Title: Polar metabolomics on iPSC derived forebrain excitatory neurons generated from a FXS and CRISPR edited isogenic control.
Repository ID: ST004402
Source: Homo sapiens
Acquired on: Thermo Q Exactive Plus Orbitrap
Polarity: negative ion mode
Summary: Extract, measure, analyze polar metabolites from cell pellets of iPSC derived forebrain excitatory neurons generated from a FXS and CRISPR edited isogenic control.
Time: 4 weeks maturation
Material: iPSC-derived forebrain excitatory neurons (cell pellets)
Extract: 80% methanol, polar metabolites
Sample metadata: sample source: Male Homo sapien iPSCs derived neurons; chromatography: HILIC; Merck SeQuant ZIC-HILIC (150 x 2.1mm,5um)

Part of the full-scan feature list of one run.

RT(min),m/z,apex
7.89,192.066,2.5e5
7.89,87.007,2.2e5
7.89,209.934,1.7e5
7.89,154.868,1.6e5
7.89,88.003,1.4e5
7.89,245.924,1.4e5
7.89,247.920,1.4e5
7.89,283.030,1.3e5
7.89,129.038,1.1e5
7.89,209.947,8.5e4
7.89,197.093,8.0e4
7.89,136.862,7.0e4
7.89,211.931,6.6e4
7.89,249.917,6.1e4
7.89,219.052,5.8e4
7.89,321.004,5.2e4
7.89,412.970,4.5e4
7.89,86.939,4.2e4
7.89,273.101,4.2e4
7.89,318.011,4.2e4
7.89,254.939,3.8e4
7.89,245.115,3.8e4
7.89,344.110,3.4e4
7.90,238.128,9.3e4
7.90,297.053,8.8e4
7.90,428.947,4.7e4
7.90,410.973,3.8e4
7.92,160.841,2.5e5
7.92,162.838,2.4e5
7.92,295.055,1.7e5
7.92,158.081,1.4e5
7.92,146.045,1.0e5
7.92,170.045,8.6e4
7.92,169.833,8.2e4
7.92,361.007,8.1e4
7.92,368.992,7.4e4
7.92,156.066,6.8e4
7.92,196.072,6.7e4
7.92,239.077,6.1e4
7.92,300.002,6.0e4
7.92,329.153,5.5e4
7.92,154.927,5.3e4
7.92,222.024,5.0e4
7.92,174.828,4.9e4
7.92,353.014,4.9e4
7.92,254.078,4.9e4
7.92,170.081,4.3e4
7.92,111.008,4.2e4
7.92,370.988,3.8e4
7.92,235.965,3.7e4
7.92,331.072,3.5e4
7.92,426.950,3.5e4
7.92,486.906,3.2e4
7.92,250.916,6.9e4
7.92,223.050,3.3e4
7.92,313.030,3.2e4
7.94,136.891,1.6e5
7.94,168.835,1.5e5
7.94,210.945,1.5e5
7.94,172.829,1.5e5
7.94,226.996,1.3e5
7.94,221.053,8.8e4
7.94,417.180,7.4e4
7.94,140.071,6.9e4
7.94,191.019,6.9e4
7.94,164.835,6.7e4
7.94,135.894,6.2e4
7.94,211.097,5.2e4
7.94,436.096,4.8e4
7.94,206.082,4.7e4
7.94,173.008,4.6e4
7.94,72.992,4.2e4
7.94,245.078,4.0e4
7.94,256.059,3.3e4
7.94,351.883,3.2e4
7.95,369.121,3.9e4
7.97,134.864,1.8e5
7.97,199.804,1.5e5
7.97,119.034,1.3e5
7.97,311.033,9.7e4
7.97,163.039,8.2e4
7.97,135.970,6.4e4
7.97,212.942,6.2e4
7.97,233.968,5.6e4
7.97,228.993,5.5e4
7.97,265.148,5.4e4
7.97,139.006,4.2e4
7.97,128.071,4.2e4
7.97,191.974,4.1e4
7.97,305.104,4.1e4
7.97,124.039,3.9e4
7.97,293.924,3.2e4
7.97,293.010,6.2e4
7.99,170.996,2.3e5
7.99,118.046,1.6e5
7.99,331.002,8.3e4
7.99,143.034,6.2e4
7.99,104.024,4.6e4
7.99,151.039,4.2e4
7.99,281.151,4.2e4
7.99,452.074,4.2e4
7.99,127.075,3.4e4
8.01,306.100,1.4e5
8.01,329.006,1.1e5
8.01,330.003,9.5e4
8.01,300.130,9.1e4
8.01,245.095,8.4e4
8.01,251.918,7.2e4
8.01,103.998,6.8e4
8.01,217.037,5.6e4
8.01,167.107,4.7e4
8.01,255.912,4.6e4
8.01,94.037,4.1e4
8.01,470.046,3.5e4
8.02,253.915,7.8e4
8.02,317.050,6.8e4
8.02,332.001,3.3e4
8.04,119.047,1.1e5
8.04,99.008,7.0e4
8.04,172.051,6.3e4
8.04,293.029,6.0e4
8.04,227.105,5.8e4
8.04,222.078,4.9e4
8.04,177.040,4.8e4
8.04,378.137,4.5e4
8.04,375.009,3.5e4
8.04,227.093,3.3e4
8.04,252.089,3.2e4
8.04,394.115,4.6e4
8.06,158.043,1.3e5
8.06,126.055,6.8e4
8.06,174.008,6.7e4
8.06,75.027,6.6e4
8.06,238.010,5.7e4
8.06,119.946,5.7e4
8.06,400.131,5.1e4
8.06,412.088,3.7e4
8.06,158.030,3.5e4
8.06,211.083,3.3e4
8.09,292.016,1.1e5
8.09,281.073,7.5e4
8.09,375.154,5.5e4
8.09,412.143,4.3e4
8.11,129.018,1.3e5
8.11,154.086,5.4e4
8.11,292.073,4.3e4
8.11,139.983,3.9e4
8.11,460.168,6.1e4
8.11,329.139,3.9e4
8.13,271.091,9.9e4
8.13,146.965,7.2e4
8.13,74.992,6.1e4
8.13,173.008,3.4e4
8.16,299.118,1.6e5
8.16,256.096,1.5e5
8.16,242.080,8.1e4
8.16,188.020,7.9e4
8.16,190.017,4.6e4
8.16,201.089,3.4e4
8.16,201.040,3.1e4
8.18,283.114,2.5e5
8.18,318.096,2.3e5
8.18,197.021,1.2e5
8.18,387.165,1.1e5
8.18,215.039,7.9e4
8.18,283.103,4.7e4
8.18,221.154,4.5e4
8.18,192.988,3.9e4
8.18,295.103,3.8e4
8.18,152.995,3.5e4
8.18,250.021,3.2e4
8.19,310.115,1.6e5
8.21,367.105,2.4e5
8.21,71.012,9.1e4
8.21,307.114,7.3e4
8.21,242.052,7.0e4
8.21,366.109,6.8e4
8.21,341.150,4.1e4
8.23,179.055,2.2e5
8.23,113.023,1.8e5
8.23,138.066,1.7e5
8.23,97.039,1.6e5
8.23,150.030,1.5e5
8.23,94.003,1.5e5
8.23,108.055,1.3e5
8.23,178.061,1.1e5
8.23,135.030,1.1e5
8.23,111.055,1.1e5
8.23,199.062,1.0e5
8.23,104.024,8.9e4
8.23,76.003,7.2e4
8.23,185.111,7.1e4
8.23,132.039,7.0e4
8.23,162.030,6.7e4
8.23,98.035,6.0e4
8.23,97.003,5.8e4
8.23,149.035,5.8e4
8.23,190.062,5.7e4
8.23,167.057,5.1e4
8.23,178.073,4.9e4
8.23,310.126,4.6e4
8.23,231.099,4.4e4
8.23,115.050,4.4e4
8.23,115.029,4.4e4
8.23,180.077,4.3e4
8.23,181.051,4.2e4
8.23,231.088,4.2e4
8.23,249.089,4.1e4
8.23,100.003,4.1e4
8.23,144.019,3.8e4
8.23,221.104,3.5e4
8.23,258.100,3.3e4
8.23,221.067,3.1e4
8.25,286.102,1.4e5
8.25,154.946,5.5e4
8.25,125.023,3.8e4
8.25,421.066,3.6e4
8.26,239.140,1.4e5
8.28,346.056,1.2e5
8.28,131.090,9.2e4
8.28,117.074,7.4e4
8.28,320.095,3.9e4
8.28,158.126,3.1e4
8.30,128.071,3.8e4
8.30,151.075,3.2e4
8.35,322.113,1.4e5
8.35,203.020,1.0e5
8.35,185.154,4.2e4
8.35,205.017,3.6e4
8.35,190.017,3.2e4
8.37,145.066,1.5e5
8.37,335.095,1.3e5
8.37,356.150,5.1e4
8.37,145.006,5.0e4
8.37,142.998,4.7e4
8.37,106.980,4.4e4
8.38,265.021,8.1e4
8.40,155.065,1.5e5
8.40,319.027,1.3e5
8.40,208.984,9.2e4
8.40,830.155,5.4e4
8.40,170.081,4.5e4
8.40,99.055,4.3e4
8.40,173.008,4.2e4
8.40,503.147,3.1e4
8.40,643.199,4.1e4
8.42,125.035,2.3e5
8.42,146.058,2.0e5
8.42,175.024,1.8e5
8.42,101.071,1.5e5
8.42,481.165,1.5e5
8.42,459.170,9.5e4
8.42,163.024,7.3e4
8.42,218.067,5.9e4
8.42,189.040,5.3e4
8.42,151.039,3.9e4
8.42,460.110,3.8e4
8.42,141.066,3.2e4
8.43,296.086,6.3e4
8.43,329.078,5.7e4
8.43,271.004,5.4e4
8.43,649.217,3.7e4
8.45,79.956,7.8e4
8.45,475.148,6.9e4
8.45,84.044,6.0e4
8.45,72.992,4.9e4
8.45,493.120,3.6e4
8.45,168.046,3.5e4
8.45,168.014,3.4e4
8.45,627.222,3.4e4
8.47,145.004,5.3e4
8.49,291.131,6.6e4
8.49,132.049,5.3e4
8.49,110.071,4.5e4
8.49,126.019,4.4e4
8.49,147.055,4.1e4
8.52,207.036,1.3e5
8.52,108.038,1.2e5
8.52,135.055,1.2e5
8.52,211.073,1.0e5
8.52,119.060,9.1e4
8.52,120.019,8.4e4
8.52,182.046,8.0e4
8.52,164.082,7.9e4
8.52,223.073,7.0e4
8.52,176.082,6.3e4
8.52,172.051,6.2e4
8.52,143.035,6.1e4
8.52,266.116,5.2e4
8.52,115.029,5.1e4
8.52,197.058,4.7e4
8.52,238.085,4.3e4
8.52,103.039,3.7e4
8.52,155.045,3.7e4
8.52,215.068,3.6e4
8.52,144.019,3.5e4
8.52,126.030,3.4e4
8.52,278.043,3.2e4
8.54,101.023,2.2e5
8.54,151.050,9.4e4
8.54,201.019,8.1e4
8.54,104.024,5.4e4
8.54,216.023,5.0e4
8.54,190.061,4.6e4
8.54,168.014,4.5e4
8.54,122.071,4.2e4
8.54,84.019,3.9e4
8.54,90.932,3.7e4
8.54,141.020,3.6e4
8.54,137.054,3.6e4
8.54,136.039,3.5e4
8.54,214.109,3.3e4
8.57,94.003,9.3e4
8.57,227.992,4.8e4
8.57,79.029,4.3e4
8.57,241.012,4.0e4
8.57,225.034,3.7e4
8.57,285.082,3.2e4
8.59,144.066,1.6e5
8.59,496.179,1.4e5
8.59,76.003,6.8e4
8.59,153.027,4.8e4
8.59,503.162,4.4e4
8.59,273.008,4.4e4
8.59,215.057,3.3e4
8.59,136.014,3.1e4
8.60,363.091,3.8e4
8.61,170.045,1.2e5
8.61,134.071,1.2e5
8.61,156.056,1.1e5
8.61,160.062,1.0e5
8.61,200.057,9.4e4
8.61,199.073,9.0e4
8.61,147.030,8.0e4
8.61,182.963,7.8e4
8.61,146.054,7.4e4
8.61,93.045,6.4e4
8.61,185.046,6.3e4
8.61,98.035,4.8e4
8.61,143.035,4.7e4
8.61,219.088,4.6e4
8.61,149.054,4.5e4
8.61,117.045,4.5e4
8.61,197.083,4.4e4
8.61,201.089,4.4e4
8.61,97.003,3.7e4
8.61,109.003,3.6e4
8.62,379.083,8.2e4
8.64,154.946,8.3e4
8.64,74.992,7.5e4
8.64,187.073,5.2e4
8.64,276.101,3.2e4
8.64,92.032,3.2e4
8.66,172.957,2.3e5
8.66,100.984,7.1e4
8.66,194.905,6.0e4
8.66,162.959,6.0e4
8.66,156.942,3.8e4
8.67,272.087,9.1e4
8.67,258.071,4.6e4
8.69,446.152,1.3e5
8.69,116.927,1.1e5
8.69,281.087,6.6e4
8.69,278.001,5.4e4
8.69,146.965,5.0e4
8.69,259.013,4.8e4
8.69,239.040,3.9e4
8.69,350.041,3.7e4
8.69,232.925,3.2e4
8.69,115.050,3.2e4
8.71,231.060,2.1e5
8.71,144.027,5.6e4
8.71,231.023,5.4e4
8.71,189.012,5.3e4
8.71,261.073,4.6e4
8.71,159.992,4.3e4
8.71,94.040,3.9e4
8.71,88.003,3.7e4
8.71,421.066,3.3e4
8.74,328.059,2.3e5
8.74,488.163,7.1e4
8.74,208.020,6.6e4
8.74,295.052,4.7e4
8.74,143.035,4.7e4
8.74,497.095,3.9e4
8.74,153.030,3.9e4
8.74,108.032,3.8e4
8.74,382.101,3.5e4
8.74,94.037,3.4e4
8.74,236.015,3.2e4
8.74,259.019,5.0e4
8.76,273.070,7.2e4
8.76,316.085,5.2e4
8.76,117.055,4.7e4
8.76,187.024,4.1e4
8.76,273.058,4.1e4
8.76,359.043,4.5e4
8.78,174.028,2.2e5
8.78,174.066,1.4e5
8.78,337.063,1.4e5
